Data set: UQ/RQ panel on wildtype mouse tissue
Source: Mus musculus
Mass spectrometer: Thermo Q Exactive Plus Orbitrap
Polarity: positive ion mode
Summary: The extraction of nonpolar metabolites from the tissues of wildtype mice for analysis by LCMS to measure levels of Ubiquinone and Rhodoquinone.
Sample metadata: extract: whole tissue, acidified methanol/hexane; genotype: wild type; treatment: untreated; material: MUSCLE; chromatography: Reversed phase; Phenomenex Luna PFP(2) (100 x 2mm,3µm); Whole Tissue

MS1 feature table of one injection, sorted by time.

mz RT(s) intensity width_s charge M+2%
699.932 39 3.6e4 3 1 -
744.457 39 2.6e4 3 - -
722.436 39 2.6e4 3 - -
766.573 39 4.2e4 1 - -
677.919 39 3.1e4 3 1 -
688.942 39 2.7e4 3 2 -
700.434 39 2.5e4 3 - -
644.916 40 2.0e4 2 2 -
666.928 40 2.6e4 2 2 -
763.610 40 2.3e4 1 - -
610.405 40 2.3e4 3 - -
616.466 40 2.6e4 2 1 -
655.905 41 2.7e4 4 1 -
773.434 42 4.2e4 3 - -
669.421 42 3.0e4 1 - -
887.566 42 5.5e4 72 - -
817.464 42 4.0e4 2 1 -
625.394 42 3.3e4 1 1 -
638.246 43 3.9e4 1 1 -
701.410 43 2.9e4 3 1 -
829.555 43 2.7e4 4 1 -
865.560 43 3.8e4 3 2 -
813.550 43 3.6e4 12 - -
931.525 43 2.3e4 3 1 -
834.526 43 2.1e4 2 1 -
828.551 43 4.9e4 5 - -
769.495 43 3.1e4 4 1 -
888.075 43 2.5e4 2 2 -
843.549 43 5.1e4 3 2 -
784.590 43 2.2e4 16 - -
771.515 43 4.5e4 5 - -
810.609 44 3.1e4 5 - -
708.494 44 3.5e4 5 - -
866.565 44 2.4e4 3 - -
844.548 44 2.5e4 3 - -
778.510 45 3.5e4 3 2 -
800.523 45 3.5e4 4 - -
905.599 45 3.5e4 81 - -
734.474 45 2.0e4 2 - -
756.495 46 3.9e4 3 - -
833.440 46 2.7e4 3 1 19
645.430 48 5.2e4 4 2 -
668.447 48 2.3e4 4 - -
623.418 49 2.8e4 3 2 -
786.609 49 3.3e4 11 - -
669.421 50 5.4e4 1 1 -
625.394 50 5.4e4 1 1 -
680.483 50 4.6e4 5 - -
713.447 50 4.1e4 1 - -
601.519 50 4.0e4 2 1 -
861.498 50 3.5e4 1 - -
757.470 50 2.8e4 1 - -
709.504 50 2.2e4 2 - -
962.627 50 5.1e4 2 1 20
816.704 50 4.7e4 13 - -
789.632 50 5.2e4 17 - -
922.632 51 3.4e4 2 1 23
832.591 51 2.1e4 7 - -
746.592 52 2.1e4 8 - -
813.543 53 5.1e4 20 - -
832.572 53 3.0e4 2 - -
835.575 53 5.2e4 2 - -
789.470 53 4.3e4 2 - -
836.054 54 2.2e4 3 - -
792.027 55 2.3e4 5 - -
814.037 55 2.1e4 6 - -
708.492 55 4.1e4 3 - -
770.011 55 2.3e4 6 - -
786.608 57 2.2e4 2 - -
747.999 57 3.0e4 4 2 -
786.623 57 2.6e4 2 - -
725.486 58 3.1e4 6 - -
654.444 58 3.1e4 2 1 -
804.552 58 2.2e4 6 - -
620.439 58 5.0e4 3 1 10
725.986 58 2.2e4 6 1 -
816.712 58 3.7e4 1 - -
776.568 59 2.5e4 4 - -
816.704 59 4.4e4 1 - -
817.469 60 5.2e4 1 - -
680.483 60 5.0e4 3 - -
625.392 60 4.6e4 1 1 -
669.422 60 4.6e4 1 1 -
713.445 60 3.4e4 1 - -
701.409 60 3.2e4 1 - -
861.504 60 2.7e4 1 - -
757.464 60 2.0e4 1 - -
681.468 60 2.8e4 6 1 -
733.556 60 2.6e4 7 - -
688.522 62 5.0e4 3 1 12
601.525 62 2.7e4 3 - -
813.685 63 3.8e4 103 - -
946.633 65 2.3e4 2 - -
746.587 66 2.5e4 12 - -
902.604 66 3.1e4 3 1 -
906.629 66 2.4e4 2 - -
701.407 67 3.4e4 1 1 -
713.443 67 4.6e4 1 1 -
708.498 67 3.6e4 14 1 -
752.520 67 2.4e4 8 - -
858.579 68 3.8e4 2 1 -
862.625 68 2.6e4 2 - -
702.537 68 2.7e4 3 1 27
816.704 69 5.1e4 43 - -
815.558 69 3.5e4 12 - -
818.593 70 4.6e4 3 1 15
658.512 70 3.7e4 3 - -
669.420 70 4.9e4 6 - -
861.499 70 3.9e4 3 - -
665.462 70 3.0e4 11 - -
601.522 70 2.6e4 1 - -
680.484 70 2.4e4 1 1 -
816.568 71 2.1e4 9 - -
770.524 71 3.3e4 3 - -
774.564 72 4.5e4 2 1 -
771.521 72 2.8e4 5 - -
817.459 72 3.3e4 6 - -
832.590 73 2.0e4 49 - -
726.501 73 2.2e4 3 1 -
730.543 74 4.0e4 3 - -
784.585 74 2.1e4 31 - -
686.509 77 3.2e4 3 - -
680.483 77 2.3e4 4 1 -
746.593 78 2.2e4 6 - -
629.549 78 2.6e4 46 - -
642.484 79 2.3e4 3 1 -
601.524 79 2.4e4 5 - -
716.553 83 2.7e4 3 1 -
672.527 86 3.5e4 3 1 13
601.523 88 2.2e4 3 1 -
680.483 88 2.7e4 3 1 -
708.502 88 2.5e4 3 - -
628.522 89 5.4e4 1 - -
729.419 89 2.8e4 6 - -
651.535 89 2.2e4 51 1 -
625.394 89 2.0e4 5 - -
816.568 89 2.2e4 18 - -
794.565 90 3.5e4 65 - -
810.602 90 2.1e4 39 1 -
746.593 91 2.1e4 4 - -
842.582 95 2.2e4 6 1 -
774.449 97 5.5e4 1 - -
713.445 97 5.2e4 1 - -
708.499 97 4.3e4 5 1 -
701.411 97 4.1e4 1 1 -
757.469 97 3.7e4 1 - -
665.464 97 3.6e4 3 - -
801.498 97 2.4e4 1 - -
752.527 97 2.2e4 6 - -
680.483 98 2.6e4 2 1 -
773.438 99 2.6e4 4 - -
920.618 101 2.3e4 8 1 -
899.105 104 2.8e4 7 2 -
898.604 105 2.6e4 9 - -
757.469 107 5.0e4 1 - -
665.463 107 3.7e4 2 - -
801.498 107 2.6e4 1 - -
876.593 108 3.1e4 7 2 -
628.542 109 4.3e4 134 - -
854.577 111 4.7e4 6 1 -
855.079 112 3.8e4 6 - -
833.577 112 2.4e4 10 - -
832.571 115 5.0e4 12 2 -
810.557 118 5.1e4 10 2 -
713.446 120 5.2e4 1 1 -
680.482 120 5.0e4 3 1 -
708.505 120 4.6e4 4 1 11
701.408 120 3.8e4 1 1 -
861.500 120 3.7e4 1 - -
757.470 120 3.0e4 1 - -
601.524 120 2.8e4 3 1 -
857.760 120 2.4e4 1 - -
789.037 120 3.4e4 8 - -
804.567 121 2.1e4 66 - -
788.525 121 3.2e4 3 - -
767.026 124 2.7e4 10 - -
745.014 130 2.2e4 10 - -
669.421 131 2.1e4 5 - -
601.524 132 2.3e4 3 1 -
685.391 132 5.5e4 5 1 -
816.706 132 4.8e4 41 - -
680.482 132 4.4e4 3 1 -
773.438 133 2.8e4 3 - -
744.521 133 2.2e4 2 - -
722.499 134 2.9e4 15 - -
669.420 138 5.1e4 1 1 -
713.447 138 4.2e4 1 - -
701.406 138 3.6e4 1 1 -
861.496 138 3.3e4 1 - -
757.465 138 3.0e4 1 - -
817.468 141 2.3e4 1 - -
680.483 142 2.4e4 2 1 -
888.569 145 2.1e4 53 - -
625.394 150 5.3e4 2 1 -
817.468 150 5.2e4 1 1 -
669.420 150 4.9e4 2 1 -
701.408 150 3.0e4 2 1 -
757.466 150 2.4e4 3 - -
713.445 151 3.9e4 2 1 -
601.521 151 2.3e4 1 - -
